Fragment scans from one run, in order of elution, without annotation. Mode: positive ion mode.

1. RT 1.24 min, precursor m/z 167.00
{61.0113, 22}
{79.0217, 22}
{105.0339, 11}
{134.9198, 54}
{139.0003, 21}
{141.0159, 14}
{142.9669, 34}
{143.9669, 11}
{152.9304, 13}
{157.0109, 100}

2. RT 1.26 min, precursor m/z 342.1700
{58.0658, 49}
{70.0657, 6}
{72.0813, 81}
{237.0910, 8}
{243.1014, 8}
{265.0854, 19}
{271.0966, 9}
{282.0887, 7}
{297.1117, 13}
{342.1697, 100}

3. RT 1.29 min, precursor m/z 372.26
{79.0215, 5}
{89.0602, 100}
{114.0913, 5}
{133.0860, 27}
{157.0693, 5}
{184.0204, 5}
{223.8894, 6}
{294.9550, 87}
{340.8731, 5}

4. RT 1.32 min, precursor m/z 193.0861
{61.0114, 12}
{79.0217, 8}
{105.0701, 41}
{116.9296, 9}
{133.0649, 70}
{135.0442, 10}
{161.0596, 59}
{167.0705, 10}
{188.9245, 10}
{193.0859, 100}

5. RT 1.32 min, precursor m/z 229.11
{61.0112, 7}
{100.1123, 11}
{101.1159, 10}
{150.9512, 5}
{153.0544, 6}
{167.0701, 100}
{168.0750, 17}

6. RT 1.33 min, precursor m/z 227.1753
{55.0549, 4}
{83.0860, 5}
{100.1124, 100}
{101.1157, 4}
{167.0702, 15}
{209.1648, 13}
{227.1755, 7}

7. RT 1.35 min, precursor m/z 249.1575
{125.8517, 4}
{150.9492, 4}
{170.9140, 30}
{186.9281, 3}
{188.9247, 73}
{249.1573, 100}

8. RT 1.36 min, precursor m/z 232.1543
{55.0549, 5}
{69.0703, 4}
{96.0809, 5}
{101.0599, 4}
{114.0916, 100}
{115.0950, 4}
{132.1020, 18}
{214.1437, 25}

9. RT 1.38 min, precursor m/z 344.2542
{89.0601, 10}
{96.0811, 7}
{114.0916, 100}
{131.1179, 17}
{214.1431, 3}
{227.1751, 32}
{228.1592, 14}
{244.2021, 12}
{326.2448, 14}
{327.2277, 12}

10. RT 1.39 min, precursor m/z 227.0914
{55.0185, 5}
{73.0290, 42}
{123.0441, 10}
{140.0467, 43}
{155.0702, 32}
{179.0704, 4}
{181.0494, 100}
{181.0829, 4}
{182.0530, 8}
{209.0806, 16}

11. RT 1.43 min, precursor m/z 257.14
{101.9502, 12}
{133.0649, 20}
{134.9561, 100}
{137.0598, 35}
{150.9510, 71}
{152.9668, 32}
{168.9616, 12}
{178.9458, 46}
{196.9565, 27}
{197.9741, 16}

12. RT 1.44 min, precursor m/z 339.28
{96.0811, 9}
{113.1073, 1}
{114.0915, 27}
{131.1178, 1}
{209.1648, 3}
{226.1917, 2}
{227.1750, 10}
{339.2751, 100}

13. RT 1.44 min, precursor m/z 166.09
{61.0113, 9}
{79.0217, 7}
{105.0337, 100}
{105.0701, 7}
{114.9864, 7}
{133.0647, 8}
{139.0003, 7}
{142.9668, 48}
{149.0595, 13}
{157.0108, 40}

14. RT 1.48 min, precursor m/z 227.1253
{121.0649, 38}
{140.0464, 7}
{149.0596, 12}
{155.0699, 6}
{167.0034, 10}
{167.0702, 4}
{177.0544, 40}
{181.0854, 18}
{209.0810, 4}
{227.1251, 100}

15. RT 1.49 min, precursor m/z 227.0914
{64.0811, 8}
{93.0702, 8}
{121.0649, 81}
{140.0468, 16}
{149.0596, 32}
{155.0701, 10}
{167.0038, 8}
{177.0545, 100}
{178.0578, 7}
{181.0857, 42}

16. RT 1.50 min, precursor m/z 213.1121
{88.0761, 8}
{107.0494, 49}
{135.0804, 18}
{163.0753, 27}
{167.0701, 100}
{168.0734, 8}
{180.0779, 4}
{195.1015, 9}

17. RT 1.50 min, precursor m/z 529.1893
{55.0484, 1}
{64.0109, 5}
{64.0146, 14}
{397.1468, 16}
{529.1891, 100}

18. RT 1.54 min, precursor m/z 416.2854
{89.0601, 100}
{133.0857, 30}
{238.1141, 4}
{281.2379, 3}
{403.7200, 3}

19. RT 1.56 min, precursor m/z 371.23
{87.0444, 3}
{89.0601, 100}
{114.0915, 92}
{131.1175, 4}
{133.0860, 19}
{227.1754, 46}
{228.1591, 14}

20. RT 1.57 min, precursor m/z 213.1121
{88.0761, 12}
{103.0545, 3}
{107.0494, 52}
{114.0917, 4}
{135.0804, 18}
{163.0752, 26}
{167.0701, 100}
{168.0736, 7}
{180.0777, 4}
{195.1014, 10}

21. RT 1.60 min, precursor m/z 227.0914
{55.0185, 5}
{73.0290, 41}
{123.0442, 9}
{140.0468, 42}
{155.0702, 34}
{181.0494, 100}
{182.0529, 6}
{209.0807, 15}

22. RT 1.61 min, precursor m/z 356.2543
{85.0652, 11}
{96.0811, 7}
{113.0598, 8}
{114.0915, 100}
{115.0947, 3}
{131.1180, 10}
{190.1225, 4}
{208.1332, 19}
{227.1754, 14}
{244.2013, 5}

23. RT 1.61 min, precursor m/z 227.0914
{55.0185, 6}
{73.0290, 41}
{123.0441, 8}
{140.0468, 42}
{141.0501, 6}
{155.0702, 31}
{156.0735, 7}
{181.0495, 100}
{182.0529, 20}
{209.0807, 11}

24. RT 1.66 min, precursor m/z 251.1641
{63.9705, 16}
{119.0857, 8}
{145.1015, 11}
{147.1168, 9}
{159.1167, 16}
{187.1478, 17}
{189.1273, 100}
{215.1427, 9}
{233.1539, 9}
{251.1649, 11}

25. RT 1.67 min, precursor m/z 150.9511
{61.0113, 100}
{72.9376, 20}
{90.9481, 9}
{102.9301, 9}
{105.9632, 16}
{107.9601, 10}
{120.9406, 40}
{135.9275, 25}
{138.9510, 14}
{150.9509, 34}

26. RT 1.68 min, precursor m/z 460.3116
{87.0448, 4}
{89.0601, 100}
{133.0858, 25}
{205.0472, 23}

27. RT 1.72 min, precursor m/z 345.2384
{96.0811, 7}
{114.0916, 100}
{115.0758, 4}
{132.1020, 18}
{214.1434, 4}
{227.1752, 8}
{228.1592, 61}
{229.1622, 5}
{245.1858, 15}
{327.2279, 23}

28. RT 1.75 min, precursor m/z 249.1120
{129.0701, 22}
{131.0856, 36}
{159.0803, 69}
{161.0961, 18}
{187.0751, 46}
{188.9249, 22}
{189.0912, 31}
{204.0780, 36}
{231.1013, 26}
{249.1118, 100}

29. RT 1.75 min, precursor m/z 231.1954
{69.0704, 28}
{81.0703, 44}
{83.0860, 78}
{95.0857, 69}
{107.0858, 52}
{109.1016, 32}
{111.0806, 22}
{121.1014, 82}
{153.0180, 38}
{177.1636, 100}

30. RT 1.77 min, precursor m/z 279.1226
{61.0112, 28}
{85.0652, 42}
{103.0546, 22}
{113.0599, 42}
{125.0595, 26}
{149.0233, 100}
{187.1117, 44}
{205.0858, 32}
{221.0798, 27}
{233.1168, 32}

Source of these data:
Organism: Euphorbiaceae
MS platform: Q-Exactive Plus
Preparation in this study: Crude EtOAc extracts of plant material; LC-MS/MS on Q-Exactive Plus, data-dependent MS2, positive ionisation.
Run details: method: Q-Exactive Plus, ddMS2, positive mode; setting: New Caledonia; extract: ethyl acetate; material: plant crude extract
Study: New Caledonian Euphorbiaceae part2
